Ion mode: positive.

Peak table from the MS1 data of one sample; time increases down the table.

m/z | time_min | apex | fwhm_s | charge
309.108 | 2.71 | 8.1e0 | 5 | -
111.025 | 2.75 | 2.5e1 | 9 | -
185.987 | 2.77 | 1.8e1 | 6 | -
114.978 | 2.77 | 6.1e0 | 4 | -
516.226 | 2.78 | 1.2e1 | 5 | -
111.020 | 2.80 | 1.5e1 | 5 | -
100.512 | 2.80 | 8.1e0 | 4 | -
346.191 | 2.80 | 4.9e0 | 6 | -
158.005 | 2.81 | 8.6e0 | 9 | -
158.086 | 2.81 | 8.1e0 | 3 | -
159.959 | 2.81 | 4.1e0 | 4 | -
155.002 | 2.82 | 2.9e1 | 4 | -
184.986 | 2.82 | 8.2e0 | 6 | -
102.015 | 2.82 | 5.4e0 | 7 | -
128.955 | 2.82 | 3.6e1 | 4 | -
231.972 | 2.85 | 2.2e1 | 4 | -
100.512 | 2.86 | 1.0e1 | 4 | -
156.001 | 2.86 | 5.1e0 | 3 | -
112.021 | 2.87 | 1.3e1 | 3 | -
149.953 | 2.87 | 6.1e0 | 4 | -
107.077 | 2.90 | 6.1e0 | 3 | -
470.154 | 2.93 | 7.1e0 | 5 | -
135.107 | 2.93 | 2.0e1 | 4 | -
319.148 | 2.94 | 3.7e1 | 3 | -
100.018 | 2.94 | 5.1e0 | 4 | -
111.983 | 2.95 | 1.1e1 | 8 | -
241.893 | 2.95 | 5.1e0 | 7 | -
115.968 | 2.96 | 1.2e1 | 2 | -
155.004 | 2.98 | 3.4e1 | 17 | -
149.952 | 2.98 | 8.1e0 | 8 | -
186.965 | 2.99 | 2.0e1 | 4 | -
143.960 | 3.00 | 6.1e0 | 5 | -
112.015 | 3.01 | 1.0e1 | 6 | -
110.022 | 3.01 | 9.1e0 | 9 | -
100.511 | 3.03 | 9.1e0 | 10 | -
102.094 | 3.04 | 2.6e1 | 28 | -
111.021 | 3.04 | 2.2e1 | 12 | -
185.992 | 3.04 | 1.6e1 | 5 | -
182.988 | 3.04 | 1.6e1 | 3 | -
158.007 | 3.05 | 1.1e1 | 3 | -
107.078 | 3.05 | 8.1e0 | 5 | -
149.956 | 3.06 | 5.1e0 | 4 | -
130.010 | 3.09 | 6.1e0 | 3 | -
185.988 | 3.09 | 1.5e1 | 4 | -
126.965 | 3.09 | 5.1e0 | 4 | -
110.026 | 3.10 | 1.0e1 | 9 | -
112.965 | 3.10 | 6.1e0 | 3 | -
389.209 | 3.11 | 5.1e0 | 5 | -
229.163 | 3.12 | 3.0e1 | 4 | -
757.184 | 3.12 | 1.8e1 | 4 | -
116.078 | 3.13 | 5.1e0 | 5 | -
700.167 | 3.14 | 3.7e1 | 4 | -
131.970 | 3.14 | 5.1e0 | 3 | -
130.971 | 3.15 | 3.4e1 | 36 | -
185.993 | 3.15 | 1.4e1 | 2 | -
115.967 | 3.15 | 8.1e0 | 3 | -
156.967 | 3.16 | 7.1e0 | 4 | -
171.997 | 3.16 | 4.9e0 | 6 | -
130.067 | 3.19 | 1.0e1 | 4 | -
111.019 | 3.20 | 2.9e1 | 6 | -
149.959 | 3.21 | 8.6e0 | 6 | -
100.012 | 3.21 | 4.1e0 | 4 | -
231.069 | 3.22 | 1.1e1 | 3 | -
117.943 | 3.22 | 4.9e0 | 5 | -
353.096 | 3.23 | 2.8e1 | 3 | -
177.056 | 3.24 | 9.1e0 | 5 | -
268.127 | 3.24 | 4.5e0 | 4 | -
141.009 | 3.25 | 4.1e0 | 5 | -
102.015 | 3.26 | 4.6e0 | 7 | -
727.222 | 3.27 | 1.5e1 | 3 | -
117.935 | 3.27 | 5.1e0 | 6 | -
145.936 | 3.29 | 1.2e1 | 9 | -
110.523 | 3.29 | 4.1e0 | 6 | -
420.146 | 3.30 | 2.4e1 | 4 | -
102.091 | 3.31 | 1.7e1 | 4 | -
110.020 | 3.31 | 1.2e1 | 12 | -
186.959 | 3.31 | 2.1e1 | 4 | -
188.077 | 3.31 | 5.1e0 | 3 | -
149.958 | 3.32 | 6.1e0 | 7 | -
185.991 | 3.33 | 2.1e1 | 5 | -
139.972 | 3.33 | 1.1e1 | 5 | -
114.976 | 3.33 | 1.1e1 | 5 | -
265.160 | 3.34 | 1.7e1 | 3 | -
156.014 | 3.34 | 4.1e0 | 3 | -
130.973 | 3.35 | 3.4e1 | 6 | -
102.096 | 3.36 | 2.7e1 | 10 | -
128.956 | 3.37 | 3.7e1 | 23 | -
115.972 | 3.37 | 1.3e1 | 4 | -
563.123 | 3.37 | 8.2e0 | 3 | -
112.966 | 3.37 | 8.1e0 | 3 | -
111.527 | 3.37 | 5.1e0 | 4 | -
727.185 | 3.38 | 1.0e1 | 3 | -
171.154 | 3.38 | 4.9e0 | 5 | -
661.122 | 3.39 | 1.9e1 | 4 | -
155.002 | 3.40 | 2.7e1 | 5 | -
295.165 | 3.42 | 7.1e0 | 4 | -
117.964 | 3.43 | 5.1e0 | 4 | -
128.959 | 3.45 | 2.7e1 | 7 | -
142.972 | 3.45 | 8.1e0 | 3 | -
112.019 | 3.46 | 1.2e1 | 7 | -
